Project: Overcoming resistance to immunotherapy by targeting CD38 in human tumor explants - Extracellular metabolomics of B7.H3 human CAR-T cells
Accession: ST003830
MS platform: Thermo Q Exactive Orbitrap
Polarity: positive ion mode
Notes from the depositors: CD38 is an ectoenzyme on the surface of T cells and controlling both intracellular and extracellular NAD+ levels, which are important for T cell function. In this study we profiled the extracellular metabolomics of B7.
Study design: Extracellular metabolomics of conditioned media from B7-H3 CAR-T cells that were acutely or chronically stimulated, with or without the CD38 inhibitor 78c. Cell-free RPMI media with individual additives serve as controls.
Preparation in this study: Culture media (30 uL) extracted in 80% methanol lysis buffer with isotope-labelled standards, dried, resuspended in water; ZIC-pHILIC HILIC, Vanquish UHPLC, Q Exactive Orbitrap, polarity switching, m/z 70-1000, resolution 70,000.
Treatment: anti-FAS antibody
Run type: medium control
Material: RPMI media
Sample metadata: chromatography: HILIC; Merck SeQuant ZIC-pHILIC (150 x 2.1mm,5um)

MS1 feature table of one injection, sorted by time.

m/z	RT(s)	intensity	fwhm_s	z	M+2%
222.109	1172	1.6e6	20	1	-
123.041	1178	2.8e6	48	1	14
98.071	1178	8.9e5	7	-	-
141.051	1178	5.0e5	65	-	-
122.007	1178	4.8e5	5	-	-
120.973	1178	3.6e5	5	-	-
82.014	1178	3.4e5	17	-	-
124.041	1178	3.1e5	48	-	-
101.071	1178	3.0e5	6	-	-
194.118	1180	3.7e5	60	-	-
172.133	1183	2.5e6	102	-	-
202.217	1183	2.1e6	105	-	-
114.092	1183	1.7e6	48	-	-
274.910	1183	1.1e6	6	-	-
176.092	1183	9.8e5	108	-	-
152.048	1183	7.9e5	94	-	-
200.201	1183	7.0e5	118	-	-
202.180	1183	6.8e5	114	1	-
272.113	1183	6.7e5	94	-	-
340.882	1183	6.1e5	5	-	-
125.071	1183	5.7e5	114	-	-
190.108	1183	4.5e5	68	-	-
144.982	1183	4.3e5	56	-	-
146.154	1183	4.2e5	119	-	-
380.875	1183	3.8e5	5	-	-
149.071	1183	3.5e5	113	-	-
144.139	1183	3.5e5	113	-	-
241.155	1183	3.2e5	96	-	-
187.144	1183	2.9e5	98	-	-
142.123	1183	2.9e5	113	-	-
158.093	1183	2.8e5	92	-	-
124.087	1189	1.9e6	5	-	-
198.001	1191	3.9e5	60	-	-
214.091	1192	6.1e5	98	-	-
374.904	1192	5.4e5	59	-	-
297.960	1192	2.7e5	12	-	-
213.099	1193	9.6e5	99	1	-
197.017	1193	5.1e5	60	-	-
119.040	1195	4.6e5	12	-	-
104.071	1196	1.2e6	12	-	-
171.113	1197	2.7e6	5	-	-
300.646	1197	2.7e6	12	2	-
239.139	1197	1.5e6	95	-	-
164.067	1197	1.2e6	12	-	-
194.085	1197	5.1e5	68	-	-
98.071	1197	2.9e5	6	-	-
143.040	1198	1.6e6	91	-	-
156.077	1198	1.2e6	68	-	-
337.172	1198	3.2e5	59	-	-
